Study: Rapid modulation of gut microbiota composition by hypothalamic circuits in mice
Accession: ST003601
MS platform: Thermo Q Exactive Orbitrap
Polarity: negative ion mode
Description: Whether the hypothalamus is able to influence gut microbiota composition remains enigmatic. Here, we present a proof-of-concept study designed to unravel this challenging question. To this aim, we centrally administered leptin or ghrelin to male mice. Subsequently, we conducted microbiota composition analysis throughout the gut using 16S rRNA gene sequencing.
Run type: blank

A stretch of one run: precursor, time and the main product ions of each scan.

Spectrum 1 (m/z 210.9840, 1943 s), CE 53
68.9959 <100>,
79.4904 <49>,
91.0232 <59>,
122.9491 <48>,
178.4470 <42>,
187.4422 <45>,
190.4730 <44>,
191.3245 <46>

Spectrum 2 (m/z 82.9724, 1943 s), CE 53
68.7960 <100>,
79.3329 <97>

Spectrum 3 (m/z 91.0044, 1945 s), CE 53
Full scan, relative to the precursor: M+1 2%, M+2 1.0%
50.3228 <90>,
50.8382 <98>,
65.1418 <100>

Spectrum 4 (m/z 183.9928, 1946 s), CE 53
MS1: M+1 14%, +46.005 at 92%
68.9959 <100>,
69.9993 <45>,
112.9871 <11>,
113.9904 <19>,
137.9068 <6>

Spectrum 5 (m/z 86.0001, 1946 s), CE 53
51.7373 <3>,
57.9671 <3>,
59.4922 <3>,
86.0002 <100>

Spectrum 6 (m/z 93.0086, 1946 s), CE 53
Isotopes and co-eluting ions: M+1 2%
64.0067 <33>,
65.0146 <82>,
65.9987 <22>,
71.0938 <13>,
93.0104 <100>

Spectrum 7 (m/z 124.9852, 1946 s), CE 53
61.9883 <100>

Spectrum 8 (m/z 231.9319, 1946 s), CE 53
61.9883 <100>,
99.9268 <14>

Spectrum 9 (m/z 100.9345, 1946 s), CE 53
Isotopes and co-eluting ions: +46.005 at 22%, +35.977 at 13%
91.9920 <46>,
98.3396 <39>,
100.9347 <100>

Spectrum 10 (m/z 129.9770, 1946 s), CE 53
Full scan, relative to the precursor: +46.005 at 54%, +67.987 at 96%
61.9883 <100>,
65.8815 <4>,
66.0098 <7>,
84.8710 <4>,
91.9940 <5>

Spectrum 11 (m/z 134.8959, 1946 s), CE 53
74.9466 <14>,
94.0007 <16>,
99.9268 <100>,
134.8954 <92>

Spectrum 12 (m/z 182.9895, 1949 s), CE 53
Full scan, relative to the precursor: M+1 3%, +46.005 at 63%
68.9959 <100>,
112.9871 <29>

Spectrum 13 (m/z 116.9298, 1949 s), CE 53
99.9268 <100>,
116.9300 <52>

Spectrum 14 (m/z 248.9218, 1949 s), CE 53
61.9884 <32>,
73.0366 <7>,
91.9900 <13>,
99.9268 <100>,
115.9222 <12>,
158.1784 <9>,
204.9303 <8>

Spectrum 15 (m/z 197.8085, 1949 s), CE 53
61.9883 <100>,
62.9154 <5>,
68.9959 <26>,
91.9898 <6>,
103.9776 <7>,
160.8434 <9>,
162.8408 <26>,
197.8098 <10>

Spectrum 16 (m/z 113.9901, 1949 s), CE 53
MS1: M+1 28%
51.4603 <15>,
63.6904 <19>,
68.9959 <78>,
69.9992 <100>,
91.9929 <30>,
109.7774 <17>

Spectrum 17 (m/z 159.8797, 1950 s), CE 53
61.9885 <100>,
91.9924 <30>,
141.8700 <21>,
157.7995 <18>,
159.8806 <41>

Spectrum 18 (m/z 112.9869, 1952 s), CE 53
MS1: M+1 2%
68.9958 <100>

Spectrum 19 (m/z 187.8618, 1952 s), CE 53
61.9883 <100>,
141.8694 <56>,
159.8799 <39>,
187.8621 <6>

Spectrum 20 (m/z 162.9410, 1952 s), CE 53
61.9883 <100>,
118.9940 <5>

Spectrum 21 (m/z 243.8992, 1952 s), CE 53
61.9883 <100>,
89.9264 <5>

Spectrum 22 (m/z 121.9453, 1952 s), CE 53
61.9883 <100>

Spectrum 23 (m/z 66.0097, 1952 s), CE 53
66.0098 <100>

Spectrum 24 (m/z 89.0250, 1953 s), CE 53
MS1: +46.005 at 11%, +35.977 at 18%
52.0484 <15>,
60.9929 <21>,
69.8622 <18>,
75.4253 <19>,
89.0250 <100>

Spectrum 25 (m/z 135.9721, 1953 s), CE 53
50.6046 <5>,
60.7419 <6>,
61.9883 <100>,
67.3358 <6>,
68.8166 <6>,
81.6120 <7>,
88.7469 <6>,
91.9896 <11>,
112.8165 <6>,
117.4204 <6>,
135.9724 <25>

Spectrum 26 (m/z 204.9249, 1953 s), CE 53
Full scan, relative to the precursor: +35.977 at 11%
61.9883 <100>,
91.9908 <10>,
159.8843 <7>,
177.9051 <8>

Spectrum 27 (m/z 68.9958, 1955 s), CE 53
62.5862 <95>,
65.9477 <100>

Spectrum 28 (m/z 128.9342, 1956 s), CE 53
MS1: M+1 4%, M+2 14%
51.5796 <10>,
53.2820 <10>,
56.9520 <10>,
57.4705 <10>,
63.6943 <11>,
75.8398 <12>,
84.9437 <100>,
99.9270 <17>

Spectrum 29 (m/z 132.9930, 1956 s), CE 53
60.0284 <5>,
68.9958 <100>,
99.9270 <6>,
112.9871 <11>,
115.9221 <11>

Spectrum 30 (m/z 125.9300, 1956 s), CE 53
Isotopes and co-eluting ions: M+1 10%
91.9646 <19>,
91.9899 <30>,
91.9951 <19>,
125.9301 <100>

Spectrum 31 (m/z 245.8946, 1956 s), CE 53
61.9883 <100>

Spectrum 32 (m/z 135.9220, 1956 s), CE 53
61.9884 <100>,
65.0145 <6>,
65.9986 <7>,
68.0450 <6>,
72.0460 <6>,
91.9891 <9>,
112.9255 <6>

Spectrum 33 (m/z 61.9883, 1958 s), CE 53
61.9883 <100>

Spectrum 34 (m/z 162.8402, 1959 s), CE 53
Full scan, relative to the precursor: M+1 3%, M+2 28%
61.9883 <100>,
162.8406 <22>

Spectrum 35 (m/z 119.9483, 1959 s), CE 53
61.9883 <100>

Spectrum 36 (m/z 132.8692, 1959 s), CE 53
68.9958 <100>,
74.2557 <4>,
112.9872 <18>,
132.8693 <83>

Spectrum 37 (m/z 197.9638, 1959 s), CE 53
61.9883 <100>,
67.9801 <5>,
68.9958 <33>,
77.9771 <5>,
81.9873 <5>,
134.1326 <5>,
160.8440 <10>,
162.8403 <23>,
183.1411 <6>,
183.1571 <6>

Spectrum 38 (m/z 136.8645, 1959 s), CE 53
65.9986 <31>,
93.0356 <27>,
99.9269 <24>,
136.8643 <100>

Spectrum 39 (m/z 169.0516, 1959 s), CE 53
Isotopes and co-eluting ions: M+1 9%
63.9501 <63>,
75.1039 <63>,
83.0145 <82>,
122.8958 <100>

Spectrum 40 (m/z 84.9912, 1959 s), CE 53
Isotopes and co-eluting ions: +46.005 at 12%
54.1877 <11>,
65.1154 <11>,
84.9913 <100>

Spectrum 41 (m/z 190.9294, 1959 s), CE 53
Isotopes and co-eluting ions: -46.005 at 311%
61.9885 <100>,
87.9260 <42>,
91.9899 <58>,
92.9990 <39>,
142.8358 <44>

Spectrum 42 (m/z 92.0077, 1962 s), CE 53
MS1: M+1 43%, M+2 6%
55.7689 <76>,
57.3571 <82>,
62.3263 <77>,
76.2365 <100>

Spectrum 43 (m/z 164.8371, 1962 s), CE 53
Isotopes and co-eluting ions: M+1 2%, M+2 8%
61.9885 <95>,
86.0617 <22>,
119.9614 <18>,
164.8378 <100>

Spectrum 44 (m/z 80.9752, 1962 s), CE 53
54.3102 <92>,
55.4471 <85>,
76.0122 <100>

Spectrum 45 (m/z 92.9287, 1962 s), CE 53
57.9865 <11>,
64.0068 <33>,
65.0145 <100>,
65.9985 <38>,
92.9289 <38>

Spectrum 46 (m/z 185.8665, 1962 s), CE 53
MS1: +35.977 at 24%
53.0411 <27>,
61.9886 <100>,
85.0347 <32>,
90.9960 <30>,
91.9918 <46>,
139.8740 <58>,
139.9037 <35>,
157.8851 <61>,
161.9726 <33>

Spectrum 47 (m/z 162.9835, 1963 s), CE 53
61.9883 <100>,
118.9942 <5>

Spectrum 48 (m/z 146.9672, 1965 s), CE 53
61.9883 <100>

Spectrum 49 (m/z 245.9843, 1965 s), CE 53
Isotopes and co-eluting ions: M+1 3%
61.9883 <100>

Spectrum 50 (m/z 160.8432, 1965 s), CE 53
58.6157 <4>,
79.6167 <5>,
91.9894 <11>,
91.9943 <5>,
97.4813 <5>,
109.4705 <5>,
160.8434 <100>

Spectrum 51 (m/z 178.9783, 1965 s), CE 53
60.7080 <6>,
63.7723 <6>,
68.8826 <8>,
77.3816 <8>,
84.9913 <100>,
98.1530 <7>,
103.5789 <8>,
104.2361 <7>,
127.4840 <12>,
143.5289 <7>,
150.2850 <8>,
160.6838 <8>,
169.7727 <8>
